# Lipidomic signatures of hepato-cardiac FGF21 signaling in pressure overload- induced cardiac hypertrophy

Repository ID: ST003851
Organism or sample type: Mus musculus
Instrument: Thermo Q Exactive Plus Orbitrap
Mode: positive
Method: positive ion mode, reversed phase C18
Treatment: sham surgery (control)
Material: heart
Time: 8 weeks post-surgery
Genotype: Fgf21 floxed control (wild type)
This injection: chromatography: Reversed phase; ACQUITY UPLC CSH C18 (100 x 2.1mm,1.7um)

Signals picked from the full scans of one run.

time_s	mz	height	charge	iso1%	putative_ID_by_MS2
561	294.315	1.6e6	-	-
561	385.274	1.3e6	-	-
563	720.591	7.3e6	1	46	PC O-32:0, C40H82NO7P [M+H]+
563	782.570	1.5e6	-	-
564	802.576	4.7e6	1	49	C47H81NO7P+
564	534.525	3.0e6	1	28	Cer 35:1;O2, C35H69NO3 [M+H-H2O]+
564	235.192	2.5e6	-	-
564	552.536	2.2e6	-	-	Cer 35:1;O2, C35H69NO3 [M+H]+
564	798.542	1.8e6	1	48
568	806.571	1.8e7	1	50	C46H81NO8P+
574	824.618	6.1e6	1	47	C47H87NO8P+
576	746.607	3.4e6	1	43
580	658.541	1.8e6	-	-
583	850.634	1.4e6	1	66
589	778.576	6.3e6	1	47
593	909.671	1.4e6	1	50
595	794.571	2.7e7	1	51
595	816.552	1.5e6	1	48
597	702.544	3.8e6	1	40
598	770.571	4.0e6	1	50	C43H81NO8P+
600	800.618	3.5e6	1	51	C45H87NO8P+
600	221.176	2.2e6	-	-	C12H21N4+
606	752.560	2.5e7	1	49
606	867.660	1.3e6	1	52
608	838.633	8.3e6	1	50
610	264.218	2.3e6	-	-
612	862.633	8.0e6	1	57	PC 42:6, C50H88NO8P [M+H]+
612	782.570	3.5e6	1	44
613	759.639	9.0e7	1	49	SM 38:1;O2, C43H87N2O6P [M+H]+
613	778.575	1.4e7	1	49
613	184.074	3.6e6	-	-
613	785.654	2.5e6	1	55	SM 40:2;O2, C45H89N2O6P [M+H]+
615	781.620	2.1e6	1	60
625	235.192	2.3e6	-	-
627	762.602	2.1e7	1	45	PC 34:0, C42H84NO8P [M+H]+
632	235.192	2.8e6	-	-
636	728.560	1.2e7	1	42
636	754.576	1.2e6	1	44
638	811.670	1.0e7	1	51	SM 42:3;O2, C47H91N2O6P [M+H]+
642	788.617	1.2e8	1	49	PC 36:1, C44H86NO8P [M+H]+
642	785.655	1.6e7	1	47	SM 40:2;O2, C45H89N2O6P [M+H]+
643	790.576	1.9e6	1	45	C46H81NO7P+
643	780.592	1.6e6	1	51
645	810.600	2.5e6	1	53
647	796.586	2.8e6	1	48
651	235.192	2.5e6	-	-
653	820.586	2.5e6	1	58
653	264.218	2.0e6	-	-
660	838.634	1.8e6	1	44
666	235.192	2.6e6	-	-
666	720.555	2.1e6	1	46
668	814.633	5.0e6	1	48	PC 38:2, C46H88NO8P [M+H]+
673	778.576	1.6e6	1	46
679	773.654	1.7e6	-	-	SM 39:1;O2, C44H89N2O6P [M+H]+
686	746.571	7.0e6	1	40
696	264.218	2.1e6	-	-
696	177.124	1.7e6	-	-
707	773.654	1.0e7	1	50	SM 39:1;O2, C44H89N2O6P [M+H]+
707	235.192	2.7e6	-	-
718	235.192	2.6e6	-	-
729	235.192	2.7e6	1	14
735	780.591	1.4e6	1	46
737	804.592	1.4e7	1	50	C47H83NO7P+
742	799.670	2.0e6	1	53	SM 41:2;O2, C46H91N2O6P [M+H]+
750	264.218	2.2e6	-	-
763	235.192	2.7e6	-	-
767	264.218	2.3e6	-	-
767	186.124	1.9e6	-	-
774	235.192	2.6e6	-	-
776	177.124	1.7e6	-	-
778	264.218	2.1e6	-	-
783	730.576	2.1e6	-	-
783	174.149	1.6e6	-	-
787	813.685	1.0e8	1	50	SM 42:2;O2, C47H93N2O6P [M+H]+
787	780.591	7.1e6	-	-
787	806.607	1.7e6	-	-
789	184.074	8.2e6	-	-
791	787.670	1.6e8	1	51
791	809.651	1.8e6	-	-
793	790.633	4.0e6	1	51	C44H89NO8P+
793	235.192	2.9e6	-	-
793	701.620	2.3e6	1	44
793	681.651	2.1e6	1	47
793	816.720	1.8e6	1	54
793	369.428	1.6e6	-	-
795	816.649	1.3e7	1	48	PC 38:1, C46H90NO8P [M+H]+
795	264.218	2.4e6	-	-
806	368.425	5.2e6	-	-
806	235.192	3.5e6	-	-
806	698.256	2.3e6	1	48
809	264.218	2.8e6	-	-
811	801.686	4.3e7	1	49
811	823.667	1.2e6	-	-
813	800.725	1.4e6	-	-
822	162.113	1.2e6	-	-
829	815.701	4.4e7	1	49	SM 42:1;O2, C47H95N2O6P [M+H]+
831	235.192	3.5e6	-	-
835	778.555	3.4e6	1	52
837	772.275	4.7e6	1	64
844	235.192	3.8e6	-	-
855	235.192	4.2e6	-	-
855	221.176	3.7e6	-	-	C12H21N4+
860	846.294	3.7e6	1	76
864	162.112	1.3e6	-	-
867	177.124	2.3e6	-	-
876	812.656	2.8e8	-	-
876	795.630	2.6e8	-	-
876	854.704	9.3e7	-	-
876	814.663	4.5e7	-	-
876	235.192	5.0e6	-	-
876	252.218	4.6e6	-	-
876	264.218	4.3e6	-	-
882	647.505	9.6e6	1	44
885	235.192	4.2e6	-	-	C13H23N4+
885	162.112	1.3e6	-	-
890	599.504	2.9e7	1	44
890	1467.008	5.3e6	1	99
890	1450.984	4.9e6	-	-
896	994.332	1.9e6	-	-
896	996.331	1.6e6	-	-
905	601.520	3.6e6	-	-
909	944.772	2.8e7	1	67	TG 58:10, C61H98O6 [M+NH4]+
909	222.168	1.4e6	-	-
910	235.192	4.3e6	-	-
912	968.772	9.6e6	-	-
912	970.787	4.3e6	-	-
912	264.218	3.4e6	-	-
918	946.784	1.2e7	-	-
918	920.772	8.1e6	-	-
919	971.791	2.7e6	-	-
919	996.802	2.2e6	-	-
923	870.756	9.0e6	1	66	TG 52:5, C55H96O6 [M+NH4]+
923	235.192	5.5e6	1	14
923	484.385	2.1e6	-	-
923	262.228	1.2e6	-	-
925	920.772	3.2e7	1	62
925	962.819	8.6e6	-	-
925	200.140	2.2e6	-	-
925	816.720	1.7e6	-	-
925	440.359	1.5e6	-	-
927	946.787	3.0e7	1	61
927	988.834	8.6e6	-	-
927	972.802	2.4e6	-	-
927	162.113	1.3e6	-	-
934	948.803	1.0e7	1	69
934	1046.875	3.4e6	-	-
939	872.772	1.2e8	1	59
939	203.155	9.1e7	1	14	C13H19N2+
939	940.834	3.7e7	1	67
939	997.864	2.6e7	-	-
939	235.192	5.6e6	-	-
939	221.176	5.1e6	-	-	C12H21N4+
939	264.218	4.8e6	-	-
939	186.124	4.0e6	-	-
939	528.412	2.4e6	-	-
939	229.174	2.3e6	-	-
939	243.190	1.4e6	-	-
939	222.168	1.3e6	-	-
939	202.119	1.3e6	-	-
939	207.161	1.3e6	-	-
941	922.787	1.5e7	1	65
941	896.772	9.2e6	1	69	TG 54:6, C57H98O6 [M+NH4]+
941	1022.874	2.4e6	1	59
941	294.229	1.8e6	-	-
943	948.803	6.2e6	1	72
948	966.849	1.9e6	-	-
950	950.816	2.2e6	-	-
955	874.787	8.1e7	-	-
955	235.192	5.7e6	-	-
955	264.218	4.1e6	-	-
957	926.818	7.1e6	-	-	TG 56:5, C59H104O6 [M+NH4]+
969	235.192	4.4e6	-	-
971	221.176	4.0e6	-	-
980	221.176	3.8e6	-	-
985	235.192	4.6e6	-	-
991	264.218	3.2e6	-	-
1012	221.176	4.0e6	-	-
1014	162.113	1.6e6	-	-
1028	235.192	4.7e6	-	-	C13H23N4+
1028	221.176	3.9e6	-	-
1060	221.176	4.1e6	-	-	C12H21N4+
1060	162.113	1.6e6	-	-
1065	264.218	3.4e6	-	-
1065	198.185	1.4e6	-	-
1078	160.076	1.3e6	-	-
1081	162.113	1.6e6	-	-
1086	261.123	1.4e6	-	-
1093	221.176	4.6e6	-	-
1097	216.160	1.6e6	-	-
1099	543.384	1.6e6	-	-
1103	184.153	4.1e6	-	-
1103	239.195	2.0e6	-	-
1103	267.207	1.7e6	-	-
1103	162.113	1.6e6	-	-
1109	296.222	2.6e6	-	-
1117	277.227	1.8e6	-	-
1118	244.191	6.2e6	-	-
1118	281.186	1.5e6	-	-
1120	258.206	9.2e6	1	17
1120	347.292	3.8e6	-	-
1120	264.218	3.4e6	-	-
1120	285.237	1.6e6	-	-
1120	320.281	1.2e6	-	-
1122	263.212	5.1e6	-	-
1122	221.176	4.7e6	-	-
1122	206.154	4.4e6	-	-
1122	236.165	2.1e6	-	-
1124	293.253	7.6e6	-	-
1124	616.464	3.0e6	-	-	C30H66NO11+
1124	272.222	2.9e6	-	-
1124	660.490	2.7e6	1	42
1124	704.516	2.6e6	1	41
1124	557.399	2.0e6	1	44
1124	792.569	1.8e6	-	-
1124	836.595	1.3e6	-	-
1126	297.217	2.2e6	-	-
1126	293.217	1.7e6	-	-
1129	572.438	2.9e6	-	-	C28H62NO10+
1129	205.153	1.2e6	-	-
1131	224.176	2.7e7	1	13
1131	156.102	1.8e6	-	-
1131	271.202	1.5e6	-	-
1131	242.211	1.2e6	-	-
1131	154.086	1.2e6	-	-
1133	252.123	3.5e6	-	-
1133	199.152	2.6e6	-	-
1133	748.543	2.3e6	-	-
1134	292.249	4.1e7	-	-
1134	176.144	2.3e7	1	13	C12H18N+
1134	306.265	1.5e7	1	18
1134	162.128	1.1e7	1	13	C11H16N+
1134	284.233	1.1e7	-	-
1134	292.213	1.0e7	-	-
1134	184.170	7.7e6	1	14
1134	234.185	4.6e6	-	-
1134	220.170	4.3e6	-	-	C14H22NO+
1134	306.229	4.1e6	-	-
1134	257.186	3.7e6	-	-
1134	332.281	3.5e6	-	-
1134	298.249	2.8e6	-	-
1134	333.276	2.4e6	-	-
1134	297.181	1.8e6	-	-
1134	296.233	1.5e6	-	-
1134	159.104	1.5e6	-	-
1134	319.261	1.2e6	-	-
1136	237.160	2.7e7	1	12	C13H21N2O2+
1136	217.170	2.5e7	1	15	C14H21N2+
1136	256.202	2.3e7	1	15
1136	270.218	1.4e7	1	16
1136	241.191	1.2e7	1	15	C13H25N2O2+
1136	261.196	9.4e6	1	28
1136	283.249	5.2e6	-	-
1136	231.186	4.2e6	-	-
1136	306.218	3.5e6	-	-
1136	226.200	3.4e6	-	-
1136	258.181	2.7e6	-	-
1136	267.170	2.5e6	-	-
1136	195.113	2.1e6	-	-
1136	295.202	2.1e6	-	-
1136	182.137	2.0e6	-	-
1136	271.165	1.4e6	-	-
1136	262.199	1.4e6	-	-
1136	276.171	1.3e6	-	-
1136	265.155	1.3e6	-	-
1136	224.184	1.3e6	-	-
1136	346.297	1.2e6	-	-
1138	236.176	8.6e7	1	15	C13H22N3O+
1138	332.331	2.3e7	1	24
1138	277.202	2.0e7	1	15
1138	179.118	1.4e7	1	10
1138	174.128	1.0e7	1	12	C12H16N+
1138	360.362	8.1e6	1	25	C25H46N+
1138	237.196	6.8e6	-	-
1138	233.165	6.6e6	-	-
1138	230.150	5.9e6	-	-
1138	293.222	5.6e6	-	-
1138	308.233	4.8e6	-	-
1138	244.166	4.1e6	-	-
1138	282.181	4.1e6	-	-
1138	201.160	3.8e6	-	-
1138	153.102	3.7e6	-	-
1138	215.139	3.6e6	-	-
1138	253.155	3.4e6	-	-
1138	249.196	3.3e6	-	-
1138	218.154	3.2e6	-	-
1138	294.217	3.1e6	-	-
1138	247.144	3.0e6	-	-
1138	301.239	2.9e6	-	-
1138	191.140	2.7e6	-	-
1138	296.197	2.7e6	-	-
1138	192.123	2.7e6	-	-
1138	284.244	2.6e6	-	-
1138	188.144	2.5e6	-	-
1138	268.165	2.3e6	-	-
1138	304.300	2.3e6	-	-
1138	309.228	2.3e6	-	-
1138	201.139	2.1e6	-	-
1138	278.186	2.1e6	-	-
1138	275.212	1.9e6	-	-
1138	239.139	1.9e6	-	-
1138	331.249	1.8e6	-	-
1138	227.139	1.8e6	-	-
1138	194.118	1.6e6	-	-
1138	275.175	1.6e6	-	-
1138	190.159	1.6e6	-	-
1138	187.144	1.5e6	-	-
1138	225.123	1.5e6	-	-
1138	269.222	1.4e6	-	-
1138	291.207	1.3e6	-	-
1138	335.244	1.2e6	-	-
1140	222.160	1.6e8	1	13	C12H20N3O+
1140	191.154	1.5e8	1	12	C12H19N2+
1140	177.139	9.3e7	1	12	C11H17N2+
1140	163.123	8.8e7	1	11	C10H15N2+
1140	211.181	3.9e7	1	13
1140	197.165	3.4e7	1	12
1140	176.118	3.0e7	1	21
1140	165.139	2.1e7	1	11
1140	195.149	1.9e7	1	13	C11H19N2O+
1140	242.186	1.7e7	1	13
1140	208.181	1.6e7	1	13	C12H22N3+
1140	278.234	1.6e7	1	14
1140	210.197	1.5e7	-	-	C12H24N3+
1140	151.123	1.4e7	1	12	C9H15N2+
1140	238.155	1.4e7	1	14
1140	193.134	1.3e7	1	11
1140	161.107	1.3e7	1	18
1140	160.112	1.2e7	1	11
1140	284.331	1.2e7	-	-
1140	211.144	1.1e7	1	11	C11H19N2O2+
1140	255.218	1.1e7	1	13
1140	248.176	1.0e7	-	-
1140	180.150	9.6e6	-	-	C10H18N3+
1140	182.165	9.5e6	-	-	C10H20N3+
1140	254.223	9.4e6	1	14
1140	167.118	9.2e6	-	-	C9H15N2O+
1140	287.212	7.7e6	-	-
1140	290.223	7.2e6	-	-
1140	227.187	6.9e6	-	-
1140	226.191	6.6e6	-	-
1140	259.181	6.6e6	-	-
1140	269.176	6.6e6	-	-
1140	273.207	6.4e6	-	-
1140	175.123	6.4e6	-	-
1140	190.134	6.2e6	-	-
1140	252.171	6.0e6	-	-
1140	307.260	6.0e6	-	-
1140	166.134	5.9e6	-	-
1140	266.234	5.8e6	-	-
1140	208.145	5.8e6	-	-	C11H18N3O+
1140	290.234	5.7e6	-	-
1140	220.145	5.7e6	-	-
1140	281.233	5.6e6	-	-
1140	280.202	5.5e6	-	-
1140	202.119	5.5e6	-	-
1140	280.249	5.5e6	-	-
1140	291.218	5.3e6	-	-
1140	190.123	5.2e6	-	-
1140	233.176	4.8e6	-	-
1140	206.129	4.8e6	-	-
1140	287.223	4.7e6	-	-
1140	176.107	4.6e6	-	-
1140	267.181	4.6e6	-	-
1140	247.192	4.5e6	-	-
1140	247.181	4.5e6	-	-
1140	263.187	4.3e6	-	-
1140	229.155	4.3e6	-	-
1140	150.128	4.2e6	-	-	C10H16N+
1140	304.250	4.2e6	-	-
1140	266.186	4.1e6	-	-
1140	243.170	4.1e6	-	-
1140	284.212	3.9e6	-	-
1140	274.228	3.9e6	-	-
1140	152.118	3.9e6	-	-
1140	246.160	3.6e6	-	-
1140	261.160	3.4e6	-	-
1140	178.108	3.4e6	-	-
1140	314.223	3.3e6	-	-
1140	274.191	3.3e6	-	-
1140	259.192	3.2e6	-	-
1140	212.139	3.2e6	-	-
1140	164.118	3.2e6	-	-
1140	167.154	3.1e6	-	-
1140	268.202	3.0e6	-	-
1140	226.155	2.9e6	-	-
1140	278.197	2.9e6	-	-
1140	277.191	2.9e6	-	-
1140	256.181	2.8e6	-	-
1140	216.134	2.8e6	-	-
1140	305.233	2.7e6	-	-
1140	303.218	2.7e6	-	-
1140	296.244	2.7e6	-	-
1140	235.155	2.6e6	-	-
1140	260.176	2.6e6	-	-
1140	264.171	2.5e6	-	-
1140	292.238	2.5e6	-	-
1140	288.207	2.5e6	-	-
1140	302.223	2.4e6	-	-
1140	294.265	2.4e6	-	-
1140	292.202	2.2e6	-	-
